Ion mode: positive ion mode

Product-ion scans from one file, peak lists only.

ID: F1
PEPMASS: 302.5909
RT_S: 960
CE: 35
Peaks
[97.101] 5
[125.096] 4
[241.048] 14
[244.120] 4
[250.053] 10
[260.996] 4
[261.060] 3
[265.122] 56
[266.125] 6
[275.095] 4
[283.133] 23
[285.114] 31
[285.149] 4
[285.183] 4
[286.119] 5
[294.076] 5
[296.070] 100
[297.073] 11
END

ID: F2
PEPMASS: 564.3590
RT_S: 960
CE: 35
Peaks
[177.115] 5
[221.143] 5
[265.171] 5
[309.177] 5
[309.200] 9
[353.200] 4
[353.228] 9
[397.223] 4
[397.257] 7
[441.247] 3
[441.285] 7
[459.256] 7
[459.297] 12
[503.279] 10
[503.327] 15
[529.344] 6
[548.305] 68
[548.359] 100
END

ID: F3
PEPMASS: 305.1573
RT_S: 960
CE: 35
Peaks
[137.060] 18
[139.039] 11
[180.102] 13
[189.055] 13
[203.070] 44
[204.074] 14
[265.123] 40
[276.897] 10
[281.874] 8
[283.085] 8
[283.133] 100
[287.128] 26
[287.164] 11
[287.201] 7
[288.087] 7
[288.125] 11
[301.143] 21
[305.157] 18
END

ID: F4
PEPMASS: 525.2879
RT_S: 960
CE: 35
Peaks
[467.119] 100
END

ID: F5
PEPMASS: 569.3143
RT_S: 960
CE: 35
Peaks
[511.140] 100
END

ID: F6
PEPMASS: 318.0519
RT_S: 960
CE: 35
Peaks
[139.112] 9
[155.070] 10
[159.065] 22
[159.117] 10
[168.102] 100
[169.105] 91
[178.087] 9
[186.113] 51
[187.116] 53
[222.019] 10
[239.024] 26
[241.143] 22
[259.154] 18
[277.955] 8
[295.122] 10
[299.201] 18
[300.125] 10
[301.156] 24
END

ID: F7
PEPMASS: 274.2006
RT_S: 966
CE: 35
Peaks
[85.103] 9
[144.105] 2
[196.106] 5
[196.118] 6
[215.121] 100
[216.124] 7
[216.138] 7
[238.172] 2
[238.188] 2
[256.135] 3
[256.153] 4
[256.182] 3
[256.199] 3
END

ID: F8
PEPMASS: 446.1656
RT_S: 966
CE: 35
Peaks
[149.098] 5
[161.099] 100
[162.102] 7
[207.094] 29
[207.106] 71
[225.103] 5
[225.117] 13
[253.097] 6
[253.113] 13
[270.104] 7
[270.122] 35
[270.141] 59
[271.125] 10
[271.143] 5
[411.108] 16
[411.143] 27
[429.165] 12
[429.203] 20
END

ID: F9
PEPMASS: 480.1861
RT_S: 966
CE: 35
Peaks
[203.062] 66
[204.078] 3
[221.086] 9
[304.141] 100
[333.107] 3
[361.104] 3
[379.115] 52
[379.140] 3
[380.087] 3
[380.119] 6
END

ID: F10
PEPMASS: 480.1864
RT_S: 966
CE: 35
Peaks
[204.066] 3
[204.078] 7
[221.072] 2
[221.086] 6
[304.141] 53
[304.163] 100
[305.144] 6
[333.107] 2
[380.088] 2
[380.119] 4
END

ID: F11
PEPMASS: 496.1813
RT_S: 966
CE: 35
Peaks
[160.054] 3
[171.047] 4
[175.078] 3
[204.066] 12
[204.078] 29
[285.193] 3
[302.126] 4
[302.147] 7
[319.175] 4
[321.138] 7
[321.162] 11
[321.177] 3
[379.116] 100
[380.087] 5
[380.119] 8
[437.214] 5
[437.252] 9
[438.255] 3
END

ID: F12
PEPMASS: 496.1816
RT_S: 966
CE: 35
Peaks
[203.063] 41
[203.075] 100
[204.078] 9
[320.135] 22
[320.159] 40
[321.139] 3
[321.177] 4
[379.085] 16
[379.115] 28
END
